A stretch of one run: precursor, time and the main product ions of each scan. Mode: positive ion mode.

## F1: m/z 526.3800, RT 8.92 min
strong (>30%): 104.107 184.073 185.077 526.377
medium (5-30%): 105.110 186.077 508.366
weak (<5%): 343.312 507.362

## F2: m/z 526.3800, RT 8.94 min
strong (>30%): 184.045 507.381 508.347
medium (5-30%): 185.032 186.037
weak (<5%): 506.433

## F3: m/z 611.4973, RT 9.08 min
strong (>30%): 418.341 558.500
medium (5-30%): 168.027 192.071 295.311 313.357 355.034 356.118 417.344 442.419 553.166 573.449 576.447 579.484 593.439 594.444 599.763
weak (<5%): 279.256 314.658 321.291 433.274 557.875

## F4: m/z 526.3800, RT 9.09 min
strong (>30%): 104.107 184.073 185.077 526.377
medium (5-30%): 105.110 186.077 508.367
weak (<5%): 343.312

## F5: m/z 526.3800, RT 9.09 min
strong (>30%): 508.303
medium (5-30%): 184.000 184.999 185.997 507.328
weak (<5%): 506.306 509.324

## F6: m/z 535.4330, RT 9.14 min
strong (>30%): 111.044 143.070 457.404 467.387 485.398 517.424 535.439
medium (5-30%): 95.085 97.101 115.075 205.159 237.185 263.237 345.278 359.294 373.312 391.321 401.341 439.392 471.421 499.413 503.409

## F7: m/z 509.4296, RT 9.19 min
strong (>30%): 356.263
medium (5-30%): 154.098 478.354
weak (<5%): 123.054 338.293 357.269 449.292 479.418 491.458

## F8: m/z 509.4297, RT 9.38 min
strong (>30%): 356.210 478.416
medium (5-30%): 154.041 491.260
weak (<5%): 123.043 357.278 368.355 477.400

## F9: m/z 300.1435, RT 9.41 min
strong (>30%): 282.182 283.316
medium (5-30%): 85.088 125.007 161.075 168.119 178.991 182.827 208.119 213.125 228.011 240.206 241.251 244.134 250.161 257.324 265.197 270.228
weak (<5%): 186.109

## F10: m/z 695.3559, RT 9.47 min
strong (>30%): 637.359 695.365
medium (5-30%): 309.358 397.274 415.177 453.307 471.107 475.170 553.339 575.573 579.332 609.017 611.105 635.419 636.643 638.114 651.209 659.183 663.464 677.362 678.304
weak (<5%): 509.334

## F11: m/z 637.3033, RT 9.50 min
strong (>30%): 393.019 581.185
medium (5-30%): 336.978 469.102 525.103
weak (<5%): 183.992 200.197 356.275 363.173 413.037 449.148 619.526

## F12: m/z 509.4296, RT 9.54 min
strong (>30%): 356.212
medium (5-30%): 154.046 435.218 451.237 478.344 491.249
weak (<5%): 123.060 180.998 240.092 271.015 279.209 449.211

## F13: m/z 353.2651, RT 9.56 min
strong (>30%): 172.125 173.136 221.225 224.082 335.306
medium (5-30%): 60.911 129.166 149.044 179.004 189.181 195.165 196.105 219.109 237.184 245.301 270.953 279.280 293.149 306.975 309.050 320.960 336.417

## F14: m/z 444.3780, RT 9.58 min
strong (>30%): 257.208 285.211 341.116 345.219 386.333 412.213 426.456 427.225
medium (5-30%): 148.113 273.208 286.169 300.113 310.273 313.264 318.293 342.285 356.197 398.309 399.221 408.167 416.335 428.242

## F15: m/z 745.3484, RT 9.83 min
strong (>30%): 687.291 727.474
medium (5-30%): 660.395 685.340 686.437 728.460
weak (<5%): 184.128 625.421 631.341 663.291

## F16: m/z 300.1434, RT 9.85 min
strong (>30%): 258.311 282.104 283.221
medium (5-30%): 84.083 107.909 110.105 170.086 185.213 187.015 215.034 218.182 222.221 225.224 225.956 232.916 234.280 237.298 243.092 264.048 268.212
weak (<5%): 202.234 259.028

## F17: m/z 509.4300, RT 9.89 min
strong (>30%): 356.214
medium (5-30%): 154.070 449.216 478.419 491.452
weak (<5%): 123.057 357.231 395.425 409.423 473.319 479.412 492.396

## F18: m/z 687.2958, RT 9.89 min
strong (>30%): 387.148 575.172 631.234
medium (5-30%): 198.992 331.086 519.110 687.296
weak (<5%): 239.047

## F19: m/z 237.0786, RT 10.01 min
strong (>30%): 104.020 219.135
medium (5-30%): 81.017 95.092 104.936 122.041 138.013 167.075 177.201 179.022 179.951 205.128 208.896 220.227
weak (<5%): 111.057 120.161 152.111 153.011 181.199 191.100 201.168 217.894

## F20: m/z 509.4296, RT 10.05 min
strong (>30%): 356.270
medium (5-30%): 154.095 357.277 449.175 478.324 491.288
weak (<5%): 123.126 395.334 479.323

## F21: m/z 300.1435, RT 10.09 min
strong (>30%): 283.192
medium (5-30%): 170.165 212.198 224.048 226.017 240.180 242.879 259.115 264.304 273.139 281.350 282.194
weak (<5%): 205.219 215.051

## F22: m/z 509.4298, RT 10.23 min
strong (>30%): 154.115 356.207
medium (5-30%): 478.323 491.231
weak (<5%): 123.070 357.174 449.185 473.292 477.573

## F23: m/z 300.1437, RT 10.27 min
strong (>30%): 159.142 256.992 258.179 264.263 282.230 283.215
medium (5-30%): 80.915 159.954 170.047 175.098 198.144 200.095 213.045 224.178 239.279 242.235 242.913 250.195 253.061 265.279 272.201

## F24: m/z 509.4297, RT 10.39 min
strong (>30%): 356.190
medium (5-30%): 154.017 478.393 491.387
weak (<5%): 122.989 357.306 477.356

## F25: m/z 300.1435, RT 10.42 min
strong (>30%): 200.222 201.187 226.048 242.140 272.137 282.299 283.279
medium (5-30%): 83.116 99.118 118.138 175.135 199.129 211.043 222.232 229.173 253.959 254.853 256.197 257.300 258.169 264.142 271.132

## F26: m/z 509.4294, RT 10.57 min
strong (>30%): 154.161 356.305
medium (5-30%): 478.382 491.496
weak (<5%): 123.045 357.361 393.307 449.383 477.369

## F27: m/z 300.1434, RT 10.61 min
strong (>30%): 200.142 214.256 282.311 283.295
medium (5-30%): 106.052 135.927 164.026 179.964 185.147 199.189 213.213 229.268 283.920

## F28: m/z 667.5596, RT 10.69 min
strong (>30%): 335.193 383.321 385.253 547.289 583.184 607.453 608.323 609.518 635.566 649.479 650.453
medium (5-30%): 295.357 354.285 413.207 567.370 569.375 585.118 591.348 600.321 604.485 622.371 648.745

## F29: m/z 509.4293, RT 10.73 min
strong (>30%): 154.057 356.193 478.379
medium (5-30%): 491.346
weak (<5%): 123.043 357.211 449.282 459.263 477.280

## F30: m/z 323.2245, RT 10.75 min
strong (>30%): 169.031 238.177 263.287 305.239
medium (5-30%): 95.073 100.005 112.095 122.946 165.155 168.029 182.219 197.052 224.243 225.018 235.153 265.062 273.282 287.089 288.186 291.328 296.193 306.333

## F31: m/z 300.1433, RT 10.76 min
strong (>30%): 199.034 283.243
medium (5-30%): 81.061 84.106 108.093 130.908 158.089 162.122 203.072 240.113 252.012 254.319 269.872

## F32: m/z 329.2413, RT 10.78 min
strong (>30%): 268.289 311.363
medium (5-30%): 137.169 145.080 175.185 180.954 185.931 187.145 189.136 197.153 203.207 211.259 213.171 237.183 253.174 255.322 267.233 269.255 270.281 286.259 288.326 301.316

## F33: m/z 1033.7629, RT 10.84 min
strong (>30%): 997.693
medium (5-30%): 148.921 161.932 173.204 193.830 204.851 292.026 354.653 442.901 559.556 562.688 685.463 816.175

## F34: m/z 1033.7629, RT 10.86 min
strong (>30%): 997.742
medium (5-30%): 685.498 721.361 947.913 948.809 951.495 976.344 991.321 998.682 1015.290 1016.818
weak (<5%): 315.335 507.777 732.724 758.360 917.180 931.144 949.513 973.545 975.113 979.590 1006.468

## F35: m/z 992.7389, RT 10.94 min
strong (>30%): 277.174 627.430 645.497 975.597
medium (5-30%): 241.157 295.239 333.274 341.264 351.210 369.294 385.199 489.344 515.396 517.422 533.437 535.393 663.512 811.561 829.670 903.738 921.712 939.734

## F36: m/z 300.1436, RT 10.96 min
strong (>30%): 240.003 272.279 283.257
medium (5-30%): 58.020 81.003 106.007 199.227 212.224 214.165 223.081 241.116 241.877 244.298 245.194

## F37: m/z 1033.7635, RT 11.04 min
strong (>30%): 951.339 997.607
medium (5-30%): 621.341 663.538 670.466 721.300 773.390 917.492 918.901 948.436 949.359 957.481 970.458 971.813 974.681 975.606 976.302 990.373 998.797 1002.327 1015.322 1016.445

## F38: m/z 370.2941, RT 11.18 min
strong (>30%): 123.046 154.117
medium (5-30%): 98.046 199.205 217.113 243.276 310.298 311.314 339.202
weak (<5%): 149.173 161.104 203.111 215.138 219.087 257.093 259.244 288.326 324.382

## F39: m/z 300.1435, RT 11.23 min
strong (>30%): 90.105 282.288 283.236
medium (5-30%): 146.079 169.172 200.059 214.957 223.194 241.093 242.038 256.090 260.203 272.337
weak (<5%): 138.167 193.246

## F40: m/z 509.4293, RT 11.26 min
strong (>30%): 356.237 478.310
medium (5-30%): 154.027 491.352
weak (<5%): 123.006 357.272 449.298

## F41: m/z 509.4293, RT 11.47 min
strong (>30%): 356.215
medium (5-30%): 154.028 357.207 478.397
weak (<5%): 123.104 397.141 449.359 479.364 491.363

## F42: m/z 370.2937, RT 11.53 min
strong (>30%): 123.049 154.104 370.290
medium (5-30%): 81.040 199.111 217.025 244.191
weak (<5%): 95.124 121.025 135.090 146.929 161.080 161.893 175.149 189.059 233.171 271.299 288.310 311.333 314.258 338.747 339.350

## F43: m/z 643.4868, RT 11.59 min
strong (>30%): 128.953 151.047 184.073 215.126 243.243 263.970 321.238 339.187 383.392 465.054 466.387 533.279 574.530 588.734
medium (5-30%): 537.185

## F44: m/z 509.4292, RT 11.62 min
strong (>30%): 356.241
medium (5-30%): 154.065 478.366 491.344
weak (<5%): 123.165 357.229 449.303 479.393

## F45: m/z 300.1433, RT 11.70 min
strong (>30%): 128.055 152.040 188.849 199.087 200.185 241.858 283.300
medium (5-30%): 95.042 106.033 124.046 151.156 194.071 214.893 243.162 244.189 254.190 264.191 272.317

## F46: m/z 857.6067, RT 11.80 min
strong (>30%): 737.463 741.337 772.502 775.373 797.156 799.357 801.468 839.621
medium (5-30%): 421.849 457.345 578.186 669.167 681.528 683.364 687.122 759.393 798.278 819.176 821.344 825.252 838.840 840.477

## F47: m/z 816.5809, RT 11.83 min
strong (>30%): 327.175 541.284 557.192 799.380
medium (5-30%): 429.154 559.391 651.361 669.272 687.240 798.157
weak (<5%): 215.017

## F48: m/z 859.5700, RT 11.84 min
strong (>30%): 642.362 774.162 777.242 799.217 801.255 841.456
medium (5-30%): 327.167 542.192 674.345 683.346 697.409 701.402 725.348 741.453 743.358 758.001 761.297 775.174 778.379 800.516 815.956 819.132

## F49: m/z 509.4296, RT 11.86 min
strong (>30%): 356.287 453.097 460.114
medium (5-30%): 154.086 223.072 237.046 238.065 279.095 454.163 459.145 478.357
weak (<5%): 123.071 312.199 357.260 397.162 449.296 491.435 492.363

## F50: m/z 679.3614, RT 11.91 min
strong (>30%): 619.403
medium (5-30%): 221.090 342.320 423.193 563.424 594.279 616.432 620.284 621.349 647.344 661.501 662.503
weak (<5%): 191.997 256.298 338.924 357.850 400.939 504.286 513.387 515.150 543.182 597.329

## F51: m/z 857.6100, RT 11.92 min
strong (>30%): 799.162 857.604
medium (5-30%): 473.452 578.768 643.486 652.512 653.474 673.158 679.172 721.264 737.350 741.250 742.269 759.456 770.775 772.454 775.390 797.421 814.520 827.294 839.617 840.238

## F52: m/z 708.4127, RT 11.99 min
strong (>30%): 621.286
medium (5-30%): 623.243 626.383 647.664 648.475 650.647 672.468 689.468 691.582
weak (<5%): 491.559 529.606 554.669 563.396 565.304 593.242 624.296 627.603 649.715 681.774 690.691

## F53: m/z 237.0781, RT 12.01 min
strong (>30%): 104.060 219.176
medium (5-30%): 104.987 122.008 123.044 149.083 160.126 164.017 171.096 180.147 218.067
weak (<5%): 73.103 113.043 118.109 125.094 131.053 132.064 134.860 172.111 181.091 191.138

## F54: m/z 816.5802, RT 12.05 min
strong (>30%): 327.192 541.290 557.211 799.356
medium (5-30%): 429.153 559.273 651.344 668.766 669.377 687.429
weak (<5%): 215.115 686.709 797.806

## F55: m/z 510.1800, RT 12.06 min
strong (>30%): 356.242 461.080
medium (5-30%): 154.045 237.095 238.161 239.014 357.237 460.260 478.477 479.369
weak (<5%): 123.056 155.159 493.550

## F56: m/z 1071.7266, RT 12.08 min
strong (>30%): 809.775 883.417 927.978 935.329 955.393 986.182 989.412 1011.194 1013.238 1014.427 1035.461 1052.986 1053.714
medium (5-30%): 541.540 753.516 896.865 904.480 954.195 984.458 1027.385 1040.596 1055.083

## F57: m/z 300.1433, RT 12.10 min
strong (>30%): 132.032 184.167 193.181 211.205 255.223 259.016 265.307 272.255 282.183 283.268
medium (5-30%): 107.961 144.831 160.142 169.112 176.811 181.954 222.019 223.144 225.085 241.073 241.963 253.174

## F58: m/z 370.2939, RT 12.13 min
strong (>30%): 123.026 154.060
medium (5-30%): 81.116 98.059 199.005 217.144 339.268
weak (<5%): 135.026 163.122 201.178 234.231 243.131 258.281 284.929 288.236 311.293 324.353

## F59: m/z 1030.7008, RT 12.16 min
strong (>30%): 327.146 541.258 755.382 771.300 883.399 1013.379
medium (5-30%): 429.140 557.165 643.273 669.265 773.338 865.360 901.398
weak (<5%): 215.105 559.201 625.206 651.247 687.262 753.248 882.336

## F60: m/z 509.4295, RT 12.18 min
strong (>30%): 356.324 478.290
medium (5-30%): 154.067 460.064
weak (<5%): 123.132 357.225 491.356 492.416

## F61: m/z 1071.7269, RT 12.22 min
strong (>30%): 557.220 611.280 755.474 870.867 935.497 951.310 953.373 955.342 965.630 986.089 986.805 993.689 1000.248 1011.356 1013.179 1027.448 1035.311 1053.260
medium (5-30%): 429.140 669.517 1030.411 1037.238

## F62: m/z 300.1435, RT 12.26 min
strong (>30%): 200.133 217.105 258.225 269.274 282.237 283.174
medium (5-30%): 80.982 98.853 125.077 127.980 161.088 163.175 187.047 226.834 239.927 243.109 244.135 272.123 298.261

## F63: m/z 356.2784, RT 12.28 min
strong (>30%): 123.101 140.049 356.275
medium (5-30%): 81.116 130.992 141.067 154.079 185.082 199.059 217.047 297.194 298.813 300.065 338.248 339.172
weak (<5%): 77.050 95.113 113.963 185.986 296.119 311.334 315.285

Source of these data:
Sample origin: Homo sapiens
MS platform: LTQ Velos ETD
Material: blood plasma
Clinical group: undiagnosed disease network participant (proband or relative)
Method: LC-MS/MS lipidomics positive mode
Project: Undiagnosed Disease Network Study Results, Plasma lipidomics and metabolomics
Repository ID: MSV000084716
